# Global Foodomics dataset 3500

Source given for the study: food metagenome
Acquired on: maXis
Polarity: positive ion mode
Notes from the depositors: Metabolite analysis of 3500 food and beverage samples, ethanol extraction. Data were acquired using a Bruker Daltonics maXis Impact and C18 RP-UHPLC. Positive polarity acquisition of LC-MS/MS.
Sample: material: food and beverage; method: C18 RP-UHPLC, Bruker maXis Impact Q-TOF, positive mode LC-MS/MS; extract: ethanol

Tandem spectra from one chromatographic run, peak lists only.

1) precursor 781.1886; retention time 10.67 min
strong (>30%): 781.188
medium (5-30%): 146.981 184.073 223.060 355.069 356.067 357.064 641.584
weak (<5%): 206.018 285.007 299.060 301.056 359.024 361.027 373.100 389.304 597.485 601.516

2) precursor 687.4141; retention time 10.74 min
strong (>30%): 685.431 687.416
medium (5-30%): 181.083 197.075 235.133 255.119 627.529 684.458 685.575
weak (<5%): 111.121 193.083 209.080 267.156 587.459

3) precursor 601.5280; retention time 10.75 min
strong (>30%): 601.529
medium (5-30%): 599.534
weak (<5%): 123.043 137.060 181.081 191.101 237.108 253.143 267.114 557.503 599.298 599.427 599.491

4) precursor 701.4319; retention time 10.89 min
strong (>30%): 701.430
medium (5-30%): 339.286 340.290 603.534 671.388
weak (<5%): 109.102 197.075 223.059 237.104 279.270 355.065 359.026 643.549 672.396 698.479 698.992 699.413 699.551

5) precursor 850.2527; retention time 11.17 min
strong (>30%): 299.059 355.069 356.069 371.099 429.088
medium (5-30%): 149.044 223.062 225.040 281.049 285.007 341.018 342.021 357.069 359.029 360.027 372.101 373.098 445.118

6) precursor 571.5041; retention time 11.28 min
strong (>30%): 571.503
medium (5-30%): 123.042 137.057 165.088 179.066 181.082 195.097 197.077 209.074 267.115 295.147 297.134 311.141 337.155 407.253 569.300 569.380 569.484

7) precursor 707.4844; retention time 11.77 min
strong (>30%): 639.497 640.499
medium (5-30%): 641.501
weak (<5%): 705.376

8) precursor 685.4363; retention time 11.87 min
strong (>30%): 685.436

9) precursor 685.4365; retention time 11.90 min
strong (>30%): 685.436

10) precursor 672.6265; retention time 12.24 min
strong (>30%): 672.627
medium (5-30%): 237.107 255.115 295.151 669.326 669.427 669.587 670.426 670.603
weak (<5%): 177.087 181.084 195.098 217.106 223.088 337.158 367.181 369.177 670.335

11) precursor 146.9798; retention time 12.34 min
strong (>30%): 62.935 64.933 121.967 131.962
medium (5-30%): 103.957 105.954 123.966 133.961

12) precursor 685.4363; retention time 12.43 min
strong (>30%): 685.435
medium (5-30%): 123.043 615.497 683.431
weak (<5%): 181.083 195.104 197.074 255.117 329.158 393.190 615.418 616.497 683.632

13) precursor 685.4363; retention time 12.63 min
strong (>30%): 685.435
medium (5-30%): 123.041 181.081 255.118 683.439 683.629
weak (<5%): 175.034 223.087 237.107 253.096 295.150 341.149 351.177 381.192 383.200 683.367

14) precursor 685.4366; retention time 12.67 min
strong (>30%): 685.438
medium (5-30%): 175.033 181.081 683.439 683.627
weak (<5%): 123.042 132.989 191.118 267.115 293.131 323.142 351.178 381.184 666.455 682.562 683.348

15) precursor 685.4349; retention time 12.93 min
strong (>30%): 685.435
medium (5-30%): 123.042 137.057 181.082 223.090 235.130 237.107 255.119 267.116 279.157 309.162 325.152 409.218 617.504 618.522 682.566 683.438 683.635

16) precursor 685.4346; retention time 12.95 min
strong (>30%): 685.437
medium (5-30%): 181.082 195.098 209.075 211.093 237.109 253.097 267.122 329.151 339.133 617.503 682.565 683.444 683.555 683.644
weak (<5%): 137.057 223.093 251.085

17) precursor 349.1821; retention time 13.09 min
strong (>30%): 349.181
medium (5-30%): 293.134 347.168
weak (<5%): 193.081 249.105 289.146 291.152

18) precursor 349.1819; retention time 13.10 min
strong (>30%): 349.182
medium (5-30%): 291.155 347.171
weak (<5%): 193.082 221.117 235.097 277.135 289.123 293.134 347.211

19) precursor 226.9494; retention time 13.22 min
strong (>30%): 107.062 116.974 124.087 148.087 149.080 184.205
medium (5-30%): 90.980 100.959 114.956 115.961 117.981 126.967 132.969 141.936 148.961 172.085 189.113 213.108

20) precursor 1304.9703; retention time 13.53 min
strong (>30%): 701.960 703.960
medium (5-30%): 622.034 683.950 685.960 702.966 704.973 711.954 713.956 1304.977
weak (<5%): 712.971

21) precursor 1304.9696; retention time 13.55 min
strong (>30%): 701.963 703.960
medium (5-30%): 622.030 683.947 685.943 702.976 711.963 713.969 1304.965
weak (<5%): 704.964 712.957 714.958

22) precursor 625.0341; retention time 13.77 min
strong (>30%): 622.028
medium (5-30%): 540.005 623.032
weak (<5%): 477.988

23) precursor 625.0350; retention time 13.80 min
strong (>30%): 622.029
medium (5-30%): 540.005 623.032
weak (<5%): 477.988

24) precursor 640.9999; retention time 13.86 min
strong (>30%): 561.999 602.023 622.028
